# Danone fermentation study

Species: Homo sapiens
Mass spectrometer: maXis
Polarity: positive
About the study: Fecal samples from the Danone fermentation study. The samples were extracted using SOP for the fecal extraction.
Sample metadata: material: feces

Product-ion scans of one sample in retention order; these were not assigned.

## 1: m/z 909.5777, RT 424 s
m/e       rel_int
909.5764  100.0
864.5856  8.7
164.9286  6.8
863.5610  6.4
905.6022  6.1
133.0881  6.0
905.5541  5.4
906.5657  5.4
365.1371  5.0
906.6449  4.7
533.3441  4.3
907.6025  4.3
435.2121  4.2
773.4977  4.1

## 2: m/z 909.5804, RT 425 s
m/e       rel_int
909.5795  100.0
907.5560  11.7
864.5707  8.2
793.4933  7.0
621.8123  6.9
856.6137  6.7
578.4118  6.4
863.5649  6.1
893.8271  6.1
561.3683  5.8
338.2029  5.7
893.4583  5.7
441.3352  5.5
905.4624  5.1

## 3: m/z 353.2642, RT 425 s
m/e       rel_int
353.2666  100.0
351.2157  16.2
331.2961  13.6
90.0538   13.2
351.2621  12.2
124.0904  11.6
243.2201  10.6
324.7394  10.6
83.0860   9.3
337.2798  9.3
314.2900  8.6
139.1141  8.3
230.1360  8.3
261.2294  8.3

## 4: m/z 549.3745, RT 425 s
m/e       rel_int
549.3762  100.0
546.4056  90.5
547.3638  40.1
337.1046  11.8
338.1248  8.9
151.1506  7.0
533.4023  6.5
546.3345  6.2
125.0988  5.6
127.1125  5.5
219.1573  5.0
279.2400  4.9
452.2532  4.9
212.1018  4.7

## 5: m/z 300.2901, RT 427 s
m/e       rel_int
300.2930  100.0
97.1018   14.3
298.3438  12.7
282.2825  9.6
85.0940   8.8
297.3524  8.8
113.0959  8.6
167.1476  8.6
213.0386  8.1
81.0678   7.5
271.2313  6.8
111.0813  6.2
163.1471  6.2
205.1648  6.2

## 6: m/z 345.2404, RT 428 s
m/e       rel_int
345.2426  100.0
163.0752  95.9
164.0769  22.9
105.0325  19.4
77.0389   11.0
330.0597  10.7
159.0005  10.3
106.0426  9.4
124.0405  9.4
225.1362  9.4
329.1867  9.1
97.1060   8.8
289.1583  8.5
271.2101  7.5

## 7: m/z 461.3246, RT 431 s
m/e       rel_int
461.3232  100.0
458.3555  14.8
459.3576  9.4
292.1267  6.3
333.1639  5.9
458.8053  5.2
165.0917  4.4
422.3571  4.3
429.3831  4.3
425.3700  3.9
443.3472  3.8
409.3379  3.3
212.1506  3.1
397.3170  3.1

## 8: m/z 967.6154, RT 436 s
m/e       rel_int
967.6193  100.0
615.4390  8.7
921.6195  7.8
964.6340  7.4
965.6093  6.8
379.2752  6.0
203.0529  5.7
513.3685  5.7
616.4208  5.3
964.6798  4.6
863.5585  4.5
963.6597  4.5
257.0831  4.3
647.6110  4.2

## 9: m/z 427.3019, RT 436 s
m/e       rel_int
427.3043  100.0
425.2899  41.0
83.0879   10.4
425.2263  9.3
165.0907  7.9
163.1493  7.7
133.0982  7.5
425.3385  7.3
303.2466  6.3
394.3064  6.3
123.1122  5.9
411.3164  5.9
111.1161  5.7
149.1252  5.7

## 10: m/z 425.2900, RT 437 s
m/e       rel_int
425.2870  100.0
423.3490  23.0
423.2847  15.6
423.3152  12.3
123.1148  11.1
203.1771  11.1
293.0247  9.9
259.2588  9.4
261.2208  8.9
223.1458  8.1
231.1818  8.1
369.3647  8.1
160.0938  7.9
226.1369  7.9

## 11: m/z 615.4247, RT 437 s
m/e       rel_int
615.4290  100.0
337.1692  32.6
613.4074  32.6
612.3951  22.2
203.0507  21.6
317.1722  19.2
221.1572  18.3
612.8687  13.5
353.1454  12.9
599.4135  12.6
429.2986  12.3
169.0415  11.7
595.3477  11.4
612.5886  11.1

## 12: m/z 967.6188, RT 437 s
m/e       rel_int
967.6218  100.0
963.6813  17.8
965.6631  13.0
921.6231  10.7
922.6195  9.1
964.6488  7.9
553.2576  7.6
521.3485  7.0
142.9479  6.8
483.3904  6.8
806.5370  6.8
427.2989  6.3
486.7503  6.3
521.4442  6.0

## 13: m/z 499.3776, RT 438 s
m/e       rel_int
499.3745  100.0
497.3601  29.5
497.2786  16.0
467.3500  9.9
313.2174  8.4
481.3534  7.3
381.2841  6.0
97.0662   5.8
496.3560  5.6
194.1327  4.3
318.8405  4.1
435.3103  4.0
131.0807  3.9
469.3604  3.9

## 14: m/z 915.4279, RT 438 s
m/e       rel_int
601.3118  100.0
602.3163  25.8
315.0959  8.8
789.9937  7.3
453.9532  5.1
527.2412  4.8
603.3145  4.7
677.9793  4.7
259.0376  4.6
247.9370  3.8
601.2434  3.6
601.1989  3.3

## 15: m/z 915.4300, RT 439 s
m/e       rel_int
601.3127  100.0
602.3118  33.9
677.9799  10.5
315.1006  9.0
603.3127  9.0
789.9916  6.0
545.2537  5.6
179.0680  5.3
443.1817  4.7
911.6276  4.7
501.2532  4.3
527.2360  4.1
499.2419  3.8
911.5150  3.5

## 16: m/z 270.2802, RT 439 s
m/e       rel_int
270.2823  100.0
231.1208  9.4
189.9998  9.1
235.2092  8.4
156.1284  6.9
83.0812   6.7
109.1014  5.4
173.1059  5.4
235.0953  5.4
88.0782   4.9
139.0181  4.7
208.0095  4.4

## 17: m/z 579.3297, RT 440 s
m/e       rel_int
262.9951  100.0
180.9899  65.6
579.3329  57.1
235.0026  53.9
449.1926  39.7
505.2625  37.0
188.9940  27.5
216.9908  25.8
244.9851  21.8
162.9774  17.2
145.0047  14.6
152.9936  14.6
375.1237  13.8
577.3885  13.7

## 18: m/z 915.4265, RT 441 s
m/e       rel_int
601.3157  100.0
602.3105  31.7
789.9904  12.8
912.6293  7.9
603.3152  7.8
339.9463  6.9
911.6172  5.8
527.2444  5.7
259.0373  5.3
913.6247  5.3
315.0988  5.0
913.5764  4.9
545.2744  4.2
658.0027  4.1

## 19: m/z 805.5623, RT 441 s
m/e       rel_int
805.5602  100.0
337.1169  24.2
184.0749  18.0
803.5547  14.0
241.1899  13.5
413.2608  13.5
415.2845  12.0
803.4998  10.7
431.2728  10.4
801.4479  10.2
801.5609  9.8
170.0346  8.2
802.4556  8.2
795.5261  8.0

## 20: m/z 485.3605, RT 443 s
m/e       rel_int
485.3591  100.0
483.3839  16.2
466.3818  2.2
482.3525  2.1
468.3977  1.7
139.1207  1.5
254.0497  1.5
467.3989  1.5
249.1172  1.4
228.1429  1.4
99.0757   1.3
451.6814  1.3
469.2842  1.2
95.0516   1.1

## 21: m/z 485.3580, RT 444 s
m/e       rel_int
483.3797  100.0
485.3563  95.2
482.3478  10.7
257.1980  5.6
307.9547  5.6
426.3860  5.6
209.1126  5.4
466.3964  5.4
125.0947  5.1
120.0741  4.9
156.1650  4.9
175.1075  4.9
177.1267  4.9
268.8012  4.8

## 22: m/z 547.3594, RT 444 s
m/e       rel_int
547.3600  100.0
337.1022  22.4
528.4354  16.7
545.3760  14.2
289.1623  9.2
259.1710  7.7
267.1187  7.2
190.0931  6.9
261.1703  6.1
211.0946  5.9
207.0339  5.6
529.4305  5.6
544.3774  5.6
191.1351  5.3

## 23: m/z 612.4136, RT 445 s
m/e       rel_int
612.4145  100.0
609.3994  23.6
610.4272  15.6
117.0944  12.1
483.3492  9.6
187.1527  9.1
186.1266  8.6
609.9235  8.3
331.2255  8.2
597.6995  7.6
391.2563  7.1
609.3528  6.6
115.0699  6.1
261.2017  6.1

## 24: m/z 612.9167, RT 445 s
m/e       rel_int
612.9160  100.0
609.4642  18.2
609.9202  15.5
244.1722  13.4
611.3938  13.1
273.1888  12.6
117.0899  9.4
609.4128  9.1
609.3635  8.8
221.1465  8.6
270.3246  8.6
609.8728  8.6
133.0269  8.3
142.9627  8.3

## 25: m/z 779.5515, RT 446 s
m/e       rel_int
779.5487  100.0
337.1088  11.5
775.4684  10.5
465.3153  7.1
257.1545  6.3
775.5943  6.3
776.4935  6.1
189.1110  6.0
338.1289  6.0
370.2021  6.0
279.2292  5.6
252.1290  5.5
775.9509  5.3
775.5349  5.2

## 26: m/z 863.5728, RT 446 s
m/e       rel_int
863.5702  100.0
859.6183  23.3
817.5775  22.7
861.5833  21.1
861.5233  19.5
859.5398  19.2
860.5934  18.8
364.2170  11.2
451.3305  10.9
763.3834  10.9
820.4617  10.9
168.9691  10.5
499.4132  10.5
547.3616  10.2

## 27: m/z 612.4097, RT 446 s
m/e       rel_int
612.4150  100.0
610.4294  13.3
609.4039  11.6
317.1662  10.1
575.3979  9.4
101.0750  8.2
233.1813  7.7
161.1340  7.5
157.0966  7.1
610.3725  7.1
466.2125  6.7
333.2052  6.6
599.4307  6.6
235.1640  6.2

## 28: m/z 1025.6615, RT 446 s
m/e       rel_int
1025.6539 100.0
979.6505  14.7
1021.7103 10.6
980.6686  9.7
1022.5457 7.6
1022.6977 7.1
956.4227  7.0
933.6341  6.4
337.1046  5.6
597.3635  5.5
580.4330  5.3
921.6136  5.2
994.0334  5.2
276.2149  4.8

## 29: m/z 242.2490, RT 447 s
m/e       rel_int
242.2497  100.0
189.1387  10.7
122.9826  8.6
123.1154  8.6
84.0809   8.3
77.0395   7.6
142.9522  6.9
171.0931  6.9

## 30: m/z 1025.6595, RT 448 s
m/e       rel_int
1025.6537 100.0
87.0447   15.1
1021.6917 7.1
535.3987  6.7
337.0995  6.1
227.1270  5.2
319.1900  4.9
551.3221  4.8
1022.7029 4.8
1023.7131 4.6
338.2131  4.2
489.1828  3.9
142.9466  3.8
1022.6242 3.8

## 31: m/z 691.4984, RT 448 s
m/e       rel_int
691.4950  100.0
337.1061  17.5
688.4598  10.0
689.4370  6.9
689.4971  5.2
313.1718  5.1
377.0929  4.9
337.0699  4.7
365.0613  4.5
411.3978  4.5
671.0604  4.5
365.1292  4.4
367.1332  4.3
126.0044  4.1

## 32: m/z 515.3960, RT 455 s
m/e       rel_int
515.3911  100.0
513.3584  29.2
371.2207  9.0
191.1064  8.1
285.1823  6.9
512.3335  6.9
141.0328  6.3
347.6920  6.3
206.1439  5.8
81.0710   5.6
171.1075  5.6
454.4218  5.6
439.2541  5.4
107.0901  5.1

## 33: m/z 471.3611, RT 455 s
m/e       rel_int
471.3651  100.0
469.3388  16.0
187.0367  12.8
453.3338  11.0
454.3367  6.7
451.3214  5.7
135.1053  5.5
429.2832  5.1
468.5507  5.1
119.0847  5.0
363.3466  4.9
123.0851  4.5
246.1404  4.5
133.0993  4.3

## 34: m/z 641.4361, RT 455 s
m/e       rel_int
641.4345  100.0
639.4493  17.9
117.0895  14.9
337.1028  10.0
638.9393  7.6
297.2521  6.1
631.4358  6.1
244.1736  6.0
575.3306  6.0
175.1294  5.7
638.4642  5.6
581.7615  5.5
215.1613  5.3
159.1147  5.2

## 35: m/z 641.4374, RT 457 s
m/e       rel_int
641.4340  100.0
639.4643  19.4
117.0915  19.2
638.9530  13.6
242.2826  10.1
639.5045  9.0
638.4510  6.5
141.1656  6.2
489.3616  5.5
639.9340  5.5
124.9376  5.3
215.1458  5.3
186.1224  5.2
145.1029  5.0

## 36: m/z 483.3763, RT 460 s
m/e       rel_int
483.3806  100.0
481.3600  28.1
480.3833  2.8
227.1362  2.1
81.0700   1.5
481.2680  1.5
191.1180  1.5
480.5598  1.4
85.1004   1.4
261.2194  1.2
201.1668  1.1
339.2843  1.1
467.3678  1.1
99.0506   1.1

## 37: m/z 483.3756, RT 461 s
m/e       rel_int
483.3771  100.0
481.3624  24.0
125.0973  3.1
227.1266  2.4
95.0856   1.9
481.5522  1.9
171.0995  1.7
468.3828  1.6
97.1025   1.4
207.0991  1.4
355.3612  1.2
327.2343  1.1
89.0623   1.0
329.2451  1.0

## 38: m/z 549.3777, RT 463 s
m/e       rel_int
549.3776  100.0
211.0939  16.5
547.3661  14.7
233.1866  6.6
337.1090  6.5
547.2632  5.7
451.2386  4.8
546.4368  4.7
253.2451  4.5
325.1436  4.4
339.2903  4.4
454.2799  4.2
115.0913  4.1
259.1465  4.1

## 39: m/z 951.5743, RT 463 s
m/e       rel_int
951.5745  100.0
523.3578  4.4
151.1070  2.6
533.3757  2.5
581.3734  2.5
357.2560  2.4
401.2904  2.3
445.3093  2.2
121.1053  2.0
535.4044  1.9
609.4037  1.9
365.1553  1.8
661.4067  1.8
689.4973  1.8

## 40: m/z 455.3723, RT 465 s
m/e       rel_int
455.3723  100.0
239.2402  8.8
440.3537  6.3
83.0842   5.8
442.9616  5.7
453.5275  5.0
137.1012  4.7
97.1002   4.5
229.0264  4.4
139.0737  4.3
313.1588  4.3
342.3954  4.2
438.3832  4.2
174.1533  4.1

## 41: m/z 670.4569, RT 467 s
m/e       rel_int
670.4539  100.0
667.5095  27.8
667.9745  17.1
668.5020  15.5
273.1894  10.4
621.4113  7.4
668.4341  6.2
337.1010  5.9
186.1250  5.5
117.0902  5.3
371.2390  5.0
261.1007  4.8
469.1862  4.8
215.1442  4.6

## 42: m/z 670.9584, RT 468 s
m/e       rel_int
670.9590  100.0
667.5123  24.3
668.4838  23.4
117.0918  18.0
667.9856  13.0
667.4401  11.5
233.1719  10.1
175.1338  9.3
668.9818  8.2
186.1244  6.6
659.4681  6.6
142.9438  6.0
591.4670  5.9
669.4353  5.9

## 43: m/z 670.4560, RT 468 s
m/e       rel_int
670.4549  100.0
667.5126  26.4
668.5135  18.7
667.9752  9.3
186.1251  5.8
667.4321  5.0
175.1299  4.6
499.4282  4.5
267.1553  4.4
87.0417   4.4
273.6982  4.0
545.3732  3.9
215.1453  3.8
389.2690  3.8

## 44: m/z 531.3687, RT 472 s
m/e       rel_int
531.3660  100.0
529.4066  33.5
529.3624  21.8
195.1009  17.9
413.3351  9.6
393.2147  8.7
137.1353  8.3
137.0997  7.9
247.2131  7.0
331.2137  7.0
135.1033  6.6
218.1523  6.6
109.1000  6.4
515.3469  6.4

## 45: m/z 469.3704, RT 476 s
m/e       rel_int
466.5363  100.0
467.5387  55.3
467.3675  16.2
394.8058  9.2
203.1721  8.2
117.0580  7.8
135.1178  7.4
147.1189  7.4
85.0703   6.6
151.0710  6.4
465.3553  6.4
166.0825  5.6
175.1494  5.6
270.3267  5.6

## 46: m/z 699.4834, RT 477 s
m/e       rel_int
699.4756  100.0
697.4897  25.3
696.9988  14.4
215.1412  13.5
540.4741  13.2
459.3261  12.7
688.9961  12.1
337.1011  11.9
688.4829  9.1
117.0912  8.0
413.2869  7.7
252.2827  7.5
541.4824  7.5
483.3459  7.1

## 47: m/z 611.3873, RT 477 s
m/e       rel_int
611.3876  100.0
425.3402  20.1
87.0434   19.9
608.9177  18.2
609.4169  18.2
608.4278  15.4
417.2645  9.4
316.0741  9.2
411.1420  9.2
609.4617  8.8
422.3562  8.6
200.1234  7.6
302.2100  7.0
187.1156  6.8

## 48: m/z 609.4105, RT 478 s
m/e       rel_int
87.0437   100.0
609.4191  34.0
606.4194  30.9
607.4030  26.6
607.4868  19.9
607.4547  18.8
425.3451  17.4
588.3858  15.6
107.0885  15.2
606.4574  15.2
238.1309  14.2
295.2272  14.2
606.3624  13.8
167.1150  13.5

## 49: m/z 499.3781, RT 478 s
m/e       rel_int
499.3727  100.0
459.3219  28.8
497.3652  10.6
209.1179  7.8
460.3260  6.7
203.1298  3.1
265.1756  3.1
229.1178  3.0
497.2806  2.8
81.0740   2.6
166.1266  2.6
496.3581  2.6
227.1260  2.4
115.1136  2.3

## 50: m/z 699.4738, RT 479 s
m/e       rel_int
699.4792  100.0
697.5015  14.7
697.0076  10.3
117.0901  6.9
244.1671  3.6
337.1008  2.9
118.0963  2.7
313.1945  2.6
696.4369  2.6
696.4966  2.5
101.0977  2.4
175.1345  2.1
539.3863  2.1
688.9694  2.0

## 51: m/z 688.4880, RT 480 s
m/e       rel_int
117.0899  100.0
186.1280  56.3
685.4830  55.6
175.1325  49.0
215.1442  40.1
291.2118  29.3
233.1783  27.3
244.1652  22.7
531.3893  18.8
87.0431   18.4
331.2338  16.8
686.4752  16.1
685.3857  14.8
684.1325  14.5

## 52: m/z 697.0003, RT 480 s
m/e       rel_int
697.0005  100.0
244.1651  85.0
233.1737  71.2
117.0894  55.1
215.1454  48.5
695.4664  44.3
331.2346  43.1
695.4952  42.5
693.4417  40.1
337.1119  39.5
693.5237  38.9
694.5125  36.5
331.2069  35.3
371.2409  31.1

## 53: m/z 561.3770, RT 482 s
m/e       rel_int
561.3741  100.0
559.3898  26.9
157.1202  14.6
155.2027  12.7
277.1376  10.0
282.2795  8.6
479.3103  8.1
311.3189  7.9
523.3943  7.9
78.0477   7.6
203.0768  7.6
87.0163   7.4
387.0383  7.4
515.3183  7.4

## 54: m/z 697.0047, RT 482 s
m/e       rel_int
117.0904  100.0
694.4341  58.7
693.4650  47.8
694.5345  40.6
302.2154  37.7
186.1196  35.5
695.4733  35.5
346.1767  34.8
337.1120  31.9
311.2963  30.4
448.3004  28.3
147.1127  27.5
309.2432  27.5
439.3901  27.5

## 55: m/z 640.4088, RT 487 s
m/e       rel_int
640.4130  100.0
87.0444   27.3
637.9295  21.9
638.4287  19.2
637.3766  16.4
638.3650  12.1
229.1425  9.2
258.1628  6.7
617.4102  6.2
345.2300  5.7
337.1025  5.6
200.1189  4.6
617.9014  4.0
287.1935  3.9

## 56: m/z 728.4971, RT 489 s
m/e       rel_int
728.4972  100.0
726.0253  17.4
726.5244  14.0
357.2828  11.6
724.6053  11.3
117.0926  10.6
725.4727  8.4
412.2846  7.2
175.1318  6.4
302.2078  5.4
725.5833  5.2
184.0729  4.6
415.3056  4.1
233.1748  4.0

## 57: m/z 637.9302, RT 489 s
m/e       rel_int
637.9307  100.0
87.0435   89.8
635.4377  84.8
283.2674  40.1
636.4296  38.3
81.0303   20.7
617.9095  20.7
322.2451  19.8
560.0547  19.4
233.1658  18.9
175.1327  18.4
535.3323  16.6
634.7365  15.7
635.9296  15.7

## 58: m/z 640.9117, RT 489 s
m/e       rel_int
640.9114  100.0
87.0440   32.8
637.9250  27.2
638.4425  13.5
337.1107  11.2
637.4265  11.2
145.0836  9.3
591.3660  9.3
443.3449  8.3
638.4970  7.3
258.1654  6.9
618.4153  6.7
311.2854  6.1
617.4191  6.1

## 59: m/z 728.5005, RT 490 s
m/e       rel_int
728.4999  100.0
726.0209  16.6
726.5228  15.5
117.0900  13.4
412.2853  8.4
233.1780  5.6
186.1258  5.3
724.6113  4.4
725.5375  4.2
175.1328  4.1
725.6096  4.1
413.2919  3.9
430.2953  3.9
99.0806   3.7

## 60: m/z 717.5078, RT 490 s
m/e       rel_int
117.0900  100.0
215.1446  89.3
175.1319  87.4
186.1249  76.3
233.1732  53.3
273.1863  34.8
551.3913  34.1
291.2231  33.3
389.2475  31.1
244.1674  30.7
227.1334  25.9
371.2490  24.4
81.0314   21.5
131.0329  20.7

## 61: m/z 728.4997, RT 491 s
m/e       rel_int
728.5021  100.0
726.5257  11.0
117.0920  8.5
726.0331  8.3
552.5101  7.3
570.5084  5.1
244.1656  4.9
175.1336  4.7
725.9935  4.7
412.2896  4.0
337.0986  3.5
298.2744  3.0
273.1884  2.8
725.5570  2.7

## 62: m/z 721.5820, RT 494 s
m/e       rel_int
721.5870  100.0
117.0919  52.0
115.0754  25.0
186.1229  24.8
719.4729  21.6
337.1045  21.0
233.1786  18.2
101.0986  16.7
175.1375  16.3
142.9513  15.9
718.4999  14.3
215.1491  12.5
273.1661  12.3
216.1429  11.9

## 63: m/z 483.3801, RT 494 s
m/e       rel_int
483.3865  100.0
481.3892  20.0
481.3650  19.1
195.1352  14.2
481.2671  11.5
480.5400  7.8
365.1190  7.0
91.0550   6.8
199.1684  6.8
109.1027  6.4
481.2219  6.0
217.1451  5.7
201.9983  5.3
229.1504  5.3

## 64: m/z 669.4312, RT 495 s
m/e       rel_int
669.4285  100.0
667.4553  35.5
666.9513  29.3
87.0432   22.1
599.4235  18.5
387.2414  11.2
258.1643  10.3
666.4664  8.3
287.2005  7.1
646.4246  6.8
388.2443  6.6
109.1031  6.4
666.5201  6.0
311.2973  5.8

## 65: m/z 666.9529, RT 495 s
m/e       rel_int
666.9482  100.0
87.0438   86.2
664.4655  45.5
369.2323  39.4
229.1420  35.8
663.4693  32.9
203.1254  30.1
200.1222  29.7
101.0982  26.0
599.4285  25.2
663.5163  22.8
177.1153  20.3
88.0474   19.1
491.3680  18.7

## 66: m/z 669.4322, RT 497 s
m/e       rel_int
669.4309  100.0
666.9537  28.0
667.4548  27.8
87.0428   20.7
200.1224  7.6
229.1408  7.6
667.5223  3.3
599.4234  3.0
666.4760  3.0
258.1626  2.6
81.0293   2.3
271.1454  2.0
357.2743  1.9
145.0881  1.7

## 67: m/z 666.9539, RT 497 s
m/e       rel_int
87.0438   100.0
666.9518  93.0
664.4736  61.3
665.4503  50.9
203.1294  47.4
229.1473  34.0
663.4802  32.8
515.3098  20.1
258.1639  15.7
646.4418  15.7
279.2306  14.8
175.1317  14.2
287.1828  13.4
143.1142  12.8

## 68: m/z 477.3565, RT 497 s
m/e       rel_int
477.3528  100.0
109.1036  4.8
475.3297  3.8
337.1054  3.7
281.1555  2.6
475.3883  2.4
97.9406   2.3
425.3452  2.3
183.1433  2.2
127.0762  2.1
155.0192  2.1
474.3828  2.1
123.1149  1.9
338.0981  1.9

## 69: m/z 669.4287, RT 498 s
m/e       rel_int
669.4299  100.0
666.9544  22.3
667.4548  18.7
87.0434   11.9
200.1189  7.6
81.0307   3.4
646.4327  2.6
666.4381  2.4
665.9495  2.4
287.1799  2.4
566.3116  2.4
599.4351  2.2
666.4930  2.1
667.8990  2.1

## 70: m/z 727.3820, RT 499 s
m/e       rel_int
337.1052  100.0
338.1097  11.5
117.0896  11.0
414.3006  9.5
115.0760  9.2
87.0428   6.4
725.5355  6.0
175.1301  5.6
233.1775  5.5
725.4974  5.3
725.4006  5.2
413.2695  5.1
108.0865  4.7
137.1085  4.4

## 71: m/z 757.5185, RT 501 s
m/e       rel_int
757.5209  100.0
755.5469  11.7
755.0369  11.4
117.0916  5.5
365.1378  3.2
360.2440  2.4
175.1300  2.2
747.0311  2.1
754.5714  2.1
215.1434  1.9
621.4322  1.8
302.2107  1.5
754.5368  1.5
429.2838  1.5

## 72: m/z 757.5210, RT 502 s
m/e       rel_int
757.5200  100.0
755.0417  22.4
755.5423  14.9
365.1339  8.4
175.1331  7.1
117.0896  3.9
215.1470  2.8
302.2141  2.7
81.0303   2.5
754.5078  2.5
244.1668  2.4
755.4809  2.4
233.1764  2.2
679.4537  2.1

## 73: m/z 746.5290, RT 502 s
m/e       rel_int
117.0907  100.0
744.8415  93.9
175.1331  47.0
233.1740  31.9
186.1254  28.5
215.1474  27.9
244.1664  23.7
743.1888  21.5
273.1898  21.0
99.0793   20.3
337.1084  20.0
389.2536  19.3
447.2928  19.3
743.5118  14.3

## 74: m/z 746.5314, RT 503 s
m/e       rel_int
744.8425  100.0
175.1316  41.3
117.0904  28.8
233.1771  28.8
244.1668  21.3
302.2082  21.0
744.5204  19.4
215.1431  16.4
447.2924  16.0
273.1926  15.9
186.1272  15.0
337.1036  14.1
235.1584  12.3
563.4008  12.3

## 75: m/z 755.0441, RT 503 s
m/e       rel_int
755.0468  100.0
117.0920  83.3
215.1477  47.8
81.0317   38.0
365.1404  37.7
302.2077  29.0
328.7501  27.5
87.0422   27.2
175.1299  26.8
233.1689  21.4
753.4702  21.0
337.1062  20.3
389.2487  19.6
488.3250  19.6

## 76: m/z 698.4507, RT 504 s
m/e       rel_int
698.4537  100.0
695.9730  45.2
87.0440   40.7
696.4808  37.6
200.1222  11.6
229.1459  9.1
88.0490   7.7
695.5433  6.3
203.1286  6.0
417.3260  5.8
337.1060  5.5
416.3093  5.4
695.5032  5.1
382.7619  4.8

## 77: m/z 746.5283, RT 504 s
m/e       rel_int
744.8480  100.0
117.0883  46.4
175.1308  30.7
215.1472  30.0
447.2910  23.4
744.5002  21.2
743.8702  19.5
186.1267  18.9
233.1751  18.5
505.3427  18.5
99.0802   17.8
244.1648  17.1
743.1854  16.3
389.2540  16.1

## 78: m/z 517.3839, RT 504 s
m/e       rel_int
515.3603  100.0
261.1495  61.8
233.1135  31.1
175.1394  11.3
268.3001  11.3
99.0757   10.2
262.1492  10.2
497.3951  9.9
101.0679  9.6
502.4656  9.0
213.1507  8.7
432.2920  8.1
133.0789  7.8
163.0415  7.5

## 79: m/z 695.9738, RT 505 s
m/e       rel_int
695.9727  100.0
87.0434   70.4
200.1200  42.0
693.5220  29.8
412.2858  25.6
693.4924  24.3
229.1416  22.3
416.3091  19.5
692.5089  14.6
215.1499  14.2
203.1292  14.0
227.1224  13.6
145.0863  12.4
675.9542  12.4

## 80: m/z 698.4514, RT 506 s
m/e       rel_int
698.4489  100.0
695.9701  27.4
87.0438   22.0
696.4767  20.4
203.1245  7.4
81.0317   4.6
200.1216  4.3
229.1436  4.1
675.9504  3.4
287.1853  3.1
695.5411  3.0
258.1640  2.9
145.0839  2.0
371.2416  1.8

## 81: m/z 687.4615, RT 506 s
m/e       rel_int
87.0432   100.0
200.1205  18.2
81.0325   17.5
203.1269  16.0
685.4452  15.8
117.0910  14.7
145.0817  11.2
684.4484  9.7
99.0799   9.4
229.1469  8.6
199.1223  8.3
685.5193  8.3
496.3774  8.1
319.2045  7.8

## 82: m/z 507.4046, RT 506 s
m/e       rel_int
507.4056  100.0
223.1312  57.7
505.3375  20.2
504.2888  17.8
504.4121  9.5
505.4167  9.1
365.1402  8.7
129.0585  8.5
121.0641  7.6
367.3528  7.4
119.0909  7.2
504.3621  7.2
223.0976  6.9
98.1016   6.7

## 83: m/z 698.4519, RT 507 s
m/e       rel_int
698.4531  100.0
695.9769  41.3
87.0439   27.6
696.4792  18.6
675.4404  4.7
676.4396  3.2
696.4216  3.2
229.1424  3.2
475.2887  3.0
88.0496   2.9
203.1251  2.8
258.1656  2.5
695.5151  2.4
145.0828  2.2

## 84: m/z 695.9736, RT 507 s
m/e       rel_int
87.0451   100.0
695.9739  55.0
693.4976  36.3
675.4462  21.0
413.2893  13.3
694.0056  13.0
229.1416  12.6
676.4545  12.2
88.0477   10.6
412.2780  10.1
200.1182  9.0
692.5259  8.9
157.0991  8.7
200.1399  8.1

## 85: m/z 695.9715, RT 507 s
m/e       rel_int
695.9768  100.0
87.0434   58.5
412.2888  31.4
693.5090  27.8
693.9910  17.7
203.1275  13.4
258.1655  10.2
693.4318  9.2
693.3350  9.0
692.4611  8.3
413.2879  8.1
229.1462  7.1
676.4597  7.1
415.3078  6.0

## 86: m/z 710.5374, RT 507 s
m/e       rel_int
365.1355  100.0
412.2832  40.6
414.3040  30.2
366.1359  21.8
413.2850  21.0
337.1018  17.7
415.3133  16.1
337.2523  15.6
87.0444   13.9
708.4977  13.5
252.1638  10.7
692.5364  10.7
236.1571  9.4
213.1654  8.9

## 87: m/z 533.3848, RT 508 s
m/e       rel_int
533.3827  100.0
282.2818  12.9
337.1057  8.1
531.3717  8.0
531.8451  6.2
165.0971  5.1
407.3124  4.6
531.3204  4.3
151.1172  4.2
101.0703  3.7
346.1017  3.7
336.2818  3.6
191.0535  3.5
144.0790  3.4

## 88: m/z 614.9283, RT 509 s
m/e       rel_int
611.3860  100.0
611.8912  80.0
612.3945  69.1
233.1716  43.9
206.1400  38.7
613.3530  36.1
264.1747  35.5
215.1628  32.9
337.1015  32.9
87.0429   31.0
612.9155  31.0
611.2994  30.3
612.5593  30.3
320.7580  25.2

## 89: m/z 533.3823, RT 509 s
m/e       rel_int
533.3818  100.0
531.3671  23.0
282.2742  12.1
530.8134  9.5
281.2998  8.7
530.3703  7.0
530.8943  6.9
249.0466  6.7
121.0991  6.1
165.0871  5.9
313.2390  5.9
480.5422  5.9
309.3247  5.6
411.3862  5.4

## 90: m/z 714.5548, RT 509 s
m/e       rel_int
262.2529  100.0
696.5475  53.3
534.4877  37.7
697.5412  30.7
535.4849  21.4
516.4752  17.5
250.2525  15.7
280.2657  14.4
413.2869  11.1
272.2606  10.6
711.5319  10.0
414.3047  8.8
233.2297  8.4
251.2573  7.6

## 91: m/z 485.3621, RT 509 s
m/e       rel_int
485.3603  100.0
483.3794  56.2
163.1447  10.3
266.8972  9.0
229.1579  8.5
145.1043  7.4
151.1467  6.9
89.0586   6.6
253.9852  6.6
133.0864  6.4
303.0749  6.4
314.2777  6.4
365.0424  6.4
184.8893  6.1
